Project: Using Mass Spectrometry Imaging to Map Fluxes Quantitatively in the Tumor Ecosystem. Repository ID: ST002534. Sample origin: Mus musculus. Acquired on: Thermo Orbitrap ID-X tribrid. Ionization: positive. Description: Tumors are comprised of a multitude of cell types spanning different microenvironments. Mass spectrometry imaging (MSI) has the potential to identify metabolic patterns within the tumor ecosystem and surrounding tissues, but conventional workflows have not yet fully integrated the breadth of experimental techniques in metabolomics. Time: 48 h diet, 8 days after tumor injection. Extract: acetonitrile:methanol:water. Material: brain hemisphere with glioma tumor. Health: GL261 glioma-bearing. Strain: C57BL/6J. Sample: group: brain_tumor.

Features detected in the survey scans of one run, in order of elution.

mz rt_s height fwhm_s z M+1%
106.051 447 7.9e3 34 - -
277.053 447 6.7e3 7 - -
285.121 447 5.9e3 32 - -
380.112 447 4.8e3 7 - -
262.046 447 4.5e3 24 - -
356.887 447 4.3e3 9 - -
757.089 447 4.1e3 7 - -
204.088 447 2.9e3 25 - -
99.044 447 2.7e3 9 - -
102.127 449 5.9e4 6 - -
88.111 449 4.5e4 13 - -
156.075 449 4.0e4 9 - -
346.041 449 3.1e4 11 - -
104.069 449 2.2e4 38 - -
191.066 449 1.6e4 8 - -
469.050 449 1.5e4 9 - -
522.203 449 1.3e4 21 - -
527.158 449 8.3e3 15 - -
300.892 449 8.0e3 19 - -
325.113 449 7.1e3 19 - -
507.034 449 6.5e3 8 - -
106.052 449 6.4e3 6 - -
230.186 449 6.4e3 13 - -
162.076 449 3.9e3 17 - -
103.955 449 3.3e3 15 - -
170.092 451 2.1e4 19 - -
304.162 451 1.3e4 10 - -
142.948 451 1.2e4 8 - -
90.091 451 1.1e4 10 - -
487.166 451 5.6e3 17 - -
133.063 451 5.4e3 32 - -
570.250 451 5.2e3 9 - -
653.131 451 4.8e3 8 - -
338.886 451 4.2e3 15 - -
206.055 451 4.0e3 13 - -
97.065 451 3.1e3 23 - -
340.028 451 2.9e3 21 - -
631.150 452 2.6e4 10 1 28
313.030 452 1.7e4 10 - -
121.966 452 1.6e4 15 - -
